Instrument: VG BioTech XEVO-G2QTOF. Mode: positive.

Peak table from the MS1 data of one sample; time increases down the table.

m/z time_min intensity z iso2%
196.067 1.65 3.2e2 - -
330.118 1.65 3.1e2 - -
263.086 1.65 3.9e2 - -
309.096 1.66 3.6e2 - -
186.957 1.67 4.8e2 - -
130.052 1.68 3.7e2 - -
263.087 1.69 2.9e2 - -
308.088 1.69 6.0e2 - -
147.078 1.70 2.9e2 - -
308.097 1.71 5.9e2 - -
197.046 1.72 2.8e2 - -
359.103 1.72 5.9e2 - -
491.970 1.72 3.3e2 - -
664.119 1.73 4.5e2 - -
397.058 1.73 3.2e2 - -
276.006 1.73 4.4e2 - -
796.157 1.73 4.3e2 - -
476.021 1.74 3.4e2 - -
491.977 1.74 5.2e2 - -
129.063 1.74 3.0e2 - -
129.060 1.74 2.9e2 - -
398.050 1.74 3.2e2 1 -
929.020 1.74 3.0e2 1 40
325.079 1.74 6.9e2 1 -
928.014 1.75 4.6e2 - -
769.171 1.75 3.5e2 1 -
229.155 1.76 3.4e2 - -
769.193 1.76 3.2e2 - -
476.005 1.77 3.1e2 - -
270.099 1.77 5.1e2 - -
124.039 1.77 3.2e2 - -
312.134 1.78 3.8e2 - -
396.048 1.78 3.4e2 - -
186.959 1.79 3.3e2 - -
308.091 1.79 4.4e2 - -
210.064 1.79 3.7e2 - -
175.122 1.80 3.2e2 - -
229.156 1.80 5.0e2 - -
190.072 1.80 4.0e2 - -
130.053 1.81 6.3e2 - -
166.073 1.81 4.6e2 - -
308.091 1.81 3.2e2 - -
123.044 1.81 5.7e2 - -
119.047 1.82 3.6e2 - -
328.125 1.82 3.4e2 - -
166.058 1.82 4.6e2 - -
309.024 1.82 3.5e2 - -
147.045 1.82 6.6e2 - -
471.118 1.82 3.7e2 - -
196.064 1.82 3.6e2 - -
247.061 1.83 6.8e2 - -
307.085 1.83 5.4e2 - -
175.119 1.83 6.4e2 - -
166.074 1.83 5.4e2 - -
261.037 1.83 2.9e2 - -
340.107 1.83 5.2e2 - -
237.061 1.83 3.1e2 - -
277.142 1.83 2.9e2 - -
228.076 1.83 2.7e2 - -
325.114 1.84 3.4e2 - -
333.138 1.84 3.1e2 - -
231.084 1.84 6.2e2 - -
209.103 1.84 4.2e2 - -
341.108 1.84 3.0e2 - -
414.162 1.84 4.0e2 - -
247.059 1.85 6.7e2 - -
308.088 1.85 3.6e2 - -
372.117 1.85 3.3e2 - -
210.062 1.85 4.8e2 - -
332.130 1.86 5.7e2 1 -
229.156 1.86 2.8e2 - -
380.036 1.86 3.4e2 - -
196.044 1.86 3.2e2 - -
130.053 1.86 3.8e2 - -
380.047 1.86 3.2e2 - -
111.021 1.86 3.2e2 - -
307.082 1.86 3.1e2 - -
470.099 1.87 2.9e2 - -
221.094 1.87 3.1e2 - -
201.041 1.87 2.9e2 - -
138.091 1.87 6.7e2 - -
160.079 1.88 2.9e2 - -
286.092 1.89 3.3e2 - -
182.080 1.90 3.2e2 - -
175.118 1.90 3.2e2 1 -
141.958 1.91 5.9e2 - -
143.034 1.91 2.9e2 - -
583.170 1.91 4.6e2 - -
152.058 1.91 2.8e2 - -
467.219 1.91 2.8e2 - -
299.121 1.92 3.4e2 - -
583.161 1.92 2.8e2 - -
339.092 1.93 3.1e2 - -
133.053 1.93 3.1e2 - -
137.064 1.94 5.0e2 - -
130.966 1.94 3.0e2 - -
142.069 1.94 2.8e2 - -
345.129 1.94 5.5e2 - -
241.156 1.95 6.2e2 - -
147.051 1.95 2.8e2 - -
137.062 1.95 4.8e2 - -
147.047 1.96 3.2e2 - -
583.162 1.96 3.8e2 - -
210.066 1.96 5.0e2 - -
467.224 1.97 4.5e2 - -
158.003 1.98 2.9e2 - -
375.113 1.98 3.8e2 - -
229.156 1.99 3.2e2 - -
467.230 1.99 2.9e2 - -
130.050 1.99 2.9e2 - -
361.141 2.00 3.0e2 - -
130.969 2.01 3.3e2 - -
141.959 2.01 5.3e2 - -
110.021 2.01 2.9e2 - -
229.158 2.02 4.7e2 - -
186.957 2.02 4.4e2 - -
361.138 2.02 2.9e2 - -
158.005 2.02 3.1e2 - -
128.953 2.02 2.8e2 - -
229.153 2.02 4.6e2 - -
444.170 2.02 3.9e2 - -
130.966 2.03 4.0e2 - -
229.162 2.03 3.7e2 - -
195.070 2.03 4.7e2 - -
241.156 2.04 5.2e2 - -
111.019 2.04 3.0e2 - -
229.156 2.04 4.1e2 - -
153.039 2.08 3.5e2 - -
127.039 2.08 3.6e2 - -
307.047 2.08 2.9e2 1 -
306.041 2.08 6.0e2 - -
175.086 2.08 2.9e2 - -
221.092 2.09 4.1e2 - -
163.062 2.09 5.7e2 - -
308.099 2.09 3.1e2 - -
186.959 2.09 4.4e2 - -
175.119 2.10 4.1e2 - -
132.100 2.11 3.3e2 - -
538.139 2.11 3.2e2 - -
178.128 2.11 3.7e2 - -
303.086 2.12 3.2e2 - -
178.125 2.12 4.7e2 - -
325.136 2.12 3.0e2 - -
291.083 2.12 3.6e2 - -
308.097 2.12 2.9e2 - -
538.128 2.12 6.8e2 - -
306.039 2.13 2.8e2 - -
158.003 2.13 4.0e2 - -
303.081 2.13 3.0e2 - -
538.119 2.13 4.8e2 - -
146.064 2.14 4.2e2 - -
158.006 2.14 3.4e2 - -
110.020 2.15 3.2e2 - -
111.022 2.15 4.2e2 - -
271.075 2.15 3.1e2 - -
186.958 2.16 6.2e2 - -
181.065 2.16 4.8e2 - -
271.077 2.17 4.5e2 - -
158.001 2.17 4.0e2 - -
110.019 2.18 3.6e2 - -
130.966 2.18 3.9e2 - -
324.095 2.19 4.0e2 - -
180.066 2.19 6.9e2 - -
324.102 2.20 3.0e2 - -
110.020 2.20 4.9e2 - -
192.064 2.20 3.5e2 - -
111.020 2.20 3.5e2 - -
158.003 2.21 3.2e2 - -
192.067 2.21 5.0e2 - -
227.077 2.22 4.9e2 - -
141.957 2.22 4.2e2 - -
175.120 2.22 3.3e2 - -
443.157 2.23 3.6e2 - -
110.021 2.23 3.2e2 - -
224.076 2.23 3.5e2 - -
147.047 2.24 2.9e2 - -
129.038 2.25 3.9e2 - -
302.122 2.25 3.7e2 - -
289.072 2.26 3.1e2 - -
129.036 2.26 3.5e2 - -
186.960 2.27 4.0e2 1 -
289.072 2.27 3.5e2 - -
158.002 2.28 3.7e2 - -
110.020 2.28 3.6e2 - -
291.087 2.28 6.8e2 - -
111.020 2.28 3.2e2 - -
141.959 2.29 4.7e2 - -
306.039 2.30 4.3e2 - -
231.049 2.30 2.8e2 - -
275.114 2.31 3.5e2 - -
175.120 2.31 4.5e2 - -
127.038 2.32 3.0e2 - -
186.955 2.32 4.7e2 - -
158.000 2.32 3.9e2 - -
130.966 2.32 3.8e2 - -
365.188 2.32 3.1e2 - -
110.020 2.33 3.0e2 - -
236.134 2.33 3.9e2 - -
168.092 2.34 4.5e2 - -
327.047 2.34 5.4e2 1 -
455.173 2.34 3.4e2 - -
103.054 2.35 5.9e2 - -
107.049 2.35 3.5e2 - -
394.131 2.35 5.2e2 - -
132.053 2.36 3.0e2 - -
141.955 2.37 4.1e2 - -
141.958 2.38 4.4e2 - -
121.086 2.39 4.5e2 - -
141.962 2.39 2.9e2 - -
342.110 2.39 3.3e2 - -
196.060 2.39 4.7e2 - -
111.023 2.39 2.8e2 - -
385.111 2.40 2.9e2 - -
175.116 2.40 3.0e2 - -
171.146 2.40 3.2e2 - -
342.118 2.41 2.8e2 - -
365.203 2.41 3.7e2 - -
373.046 2.41 3.6e2 - -
359.090 2.42 4.1e2 - -
111.020 2.42 3.8e2 - -
342.113 2.42 3.8e2 - -
320.134 2.42 6.5e2 - -
140.070 2.42 4.7e2 - -
162.055 2.42 4.2e2 - -
186.954 2.43 4.8e2 - -
127.041 2.43 2.8e2 - -
485.205 2.43 3.2e2 - -
360.091 2.43 3.4e2 - -
178.093 2.44 3.9e2 - -
161.062 2.44 3.4e2 - -
194.085 2.44 3.1e2 - -
109.027 2.44 3.4e2 - -
221.092 2.44 2.8e2 - -
213.039 2.45 3.0e2 - -
162.054 2.45 3.6e2 - -
130.969 2.45 3.4e2 - -
109.030 2.46 4.7e2 - -
439.217 2.46 3.6e2 - -
178.089 2.46 3.5e2 - -
342.119 2.46 3.2e2 - -
365.198 2.46 3.3e2 - -
317.084 2.46 3.2e2 - -
389.042 2.46 4.0e2 - -
145.050 2.47 3.2e2 - -
221.091 2.47 2.9e2 - -
171.152 2.48 3.0e2 - -
202.109 2.48 4.6e2 - -
130.968 2.49 3.4e2 - -
221.122 2.49 4.9e2 1 -
240.050 2.49 3.5e2 - -
110.020 2.49 3.1e2 - -
358.088 2.49 3.7e2 - -
182.987 2.50 3.3e2 - -
141.959 2.50 4.0e2 - -
186.959 2.51 5.2e2 - -
130.966 2.51 4.4e2 - -
127.039 2.51 4.5e2 - -
206.049 2.51 5.7e2 - -
175.119 2.51 3.3e2 - -
225.076 2.52 6.7e2 - -
319.127 2.53 4.4e2 - -
182.990 2.53 3.2e2 - -
319.132 2.54 4.3e2 - -
158.003 2.55 3.3e2 - -
111.020 2.55 4.2e2 - -
355.116 2.55 4.4e2 - -
158.084 2.55 5.7e2 - -
193.149 2.55 3.1e2 - -
158.003 2.56 5.0e2 - -
193.145 2.56 3.0e2 - -
175.121 2.57 2.8e2 - -
225.080 2.58 3.6e2 - -
199.061 2.58 3.6e2 - -
207.065 2.58 6.6e2 - -
225.077 2.59 3.2e2 - -
130.967 2.61 4.7e2 - -
128.950 2.61 3.1e2 - -
111.019 2.62 3.5e2 - -
400.152 2.62 3.6e2 - -
130.065 2.63 5.6e2 - -
110.023 2.63 3.0e2 - -
111.022 2.64 4.3e2 - -
207.068 2.64 3.2e2 - -
158.006 2.65 3.4e2 - -
182.987 2.66 3.6e2 - -
471.194 2.66 3.0e2 - -
158.002 2.68 5.9e2 - -
111.020 2.69 4.9e2 - -
141.959 2.69 4.4e2 - -
110.020 2.69 4.0e2 - -
538.198 2.69 3.7e2 - -
538.191 2.69 4.9e2 - -
130.049 2.70 2.8e2 - -
111.022 2.71 3.5e2 - -
298.099 2.71 3.4e2 - -
284.991 2.72 3.3e2 - -
112.017 2.72 3.0e2 - -
113.962 2.72 3.1e2 - -
360.104 2.73 4.0e2 - -
130.969 2.73 3.5e2 - -
532.156 2.74 2.7e2 - -
111.020 2.75 4.8e2 - -
110.018 2.76 4.1e2 - -
171.994 2.77 2.8e2 - -
158.003 2.78 4.3e2 - -
186.957 2.79 6.8e2 - -
128.950 2.79 3.2e2 - -
111.021 2.80 5.0e2 - -
130.966 2.80 4.9e2 - -
110.019 2.81 4.0e2 - -
186.956 2.81 6.2e2 - -
160.080 2.81 5.0e2 - -
413.139 2.82 2.8e2 - -
209.092 2.82 2.8e2 - -
146.061 2.83 6.7e2 - -
281.098 2.83 2.9e2 - -
207.064 2.83 3.2e2 - -
529.240 2.84 3.8e2 - -
536.124 2.84 4.2e2 - -
546.190 2.84 4.9e2 - -
399.122 2.84 4.1e2 - -
344.103 2.85 4.6e2 1 -
325.096 2.85 4.3e2 - -
163.042 2.85 4.2e2 - -
616.087 2.85 3.2e2 - -
164.036 2.85 3.9e2 - -
474.980 2.86 3.5e2 - -
117.092 2.86 3.5e2 - -
326.094 2.86 3.4e2 - -
763.160 2.86 6.5e2 - -
146.059 2.86 4.0e2 - -
477.978 2.86 3.5e2 - -
307.172 2.86 3.7e2 - -
133.050 2.86 3.2e2 - -
537.133 2.87 3.2e2 - -
538.127 2.87 3.4e2 - -
475.980 2.87 5.2e2 - -
380.062 2.87 4.9e2 - -
196.047 2.87 5.1e2 - -
155.033 2.87 4.9e2 - -
474.970 2.87 4.7e2 - -
396.020 2.87 3.6e2 - -
358.094 2.89 2.9e2 - -
158.005 2.89 3.0e2 - -
181.058 2.89 3.3e2 - -
191.036 2.90 4.8e2 - -
141.958 2.91 3.2e2 - -
158.002 2.91 2.9e2 - -
110.019 2.92 5.0e2 - -
395.019 2.92 3.2e2 - -
182.985 2.93 3.3e2 - -
113.964 2.93 3.0e2 - -
158.095 2.94 2.8e2 - -
130.967 2.94 4.4e2 - -
110.020 2.94 4.2e2 - -
158.082 2.95 4.2e2 - -
159.970 2.95 2.8e2 - -
111.020 2.96 4.7e2 - -
128.953 2.96 3.0e2 - -
141.957 2.97 4.1e2 - -
381.182 2.97 4.3e2 - -
175.119 2.97 3.8e2 - -
186.957 2.98 6.9e2 - -
179.110 2.98 4.4e2 - -
159.964 2.99 2.7e2 - -
381.177 2.99 4.1e2 - -
193.050 2.99 3.1e2 - -
158.003 3.00 4.6e2 - -
110.021 3.00 4.2e2 - -
111.019 3.00 3.8e2 - -
199.984 3.00 2.8e2 - -
141.959 3.00 3.8e2 - -
307.175 3.02 2.8e2 - -
341.086 3.02 2.8e2 - -
415.164 3.02 3.8e2 - -
175.040 3.02 5.7e2 1 -
440.038 3.03 6.3e2 - -
111.022 3.03 3.0e2 - -
440.045 3.03 6.2e2 - -
381.139 3.03 5.9e2 - -
204.123 3.03 3.6e2 - -
415.159 3.03 5.2e2 - -
224.068 3.03 4.0e2 - -
548.037 3.03 4.0e2 - -
452.121 3.04 3.3e2 - -
158.005 3.04 3.5e2 - -
203.131 3.04 5.2e2 1 -
467.079 3.05 4.1e2 - -
381.144 3.05 4.3e2 - -
185.122 3.05 3.1e2 - -
184.119 3.05 4.0e2 - -
158.003 3.05 3.9e2 - -
416.155 3.06 3.5e2 - -
277.166 3.06 5.5e2 - -
171.149 3.06 2.9e2 - -
209.054 3.07 4.6e2 - -
502.984 3.07 5.2e2 - -
817.173 3.07 3.1e2 - -
131.068 3.07 3.1e2 - -
422.023 3.07 6.2e2 - -
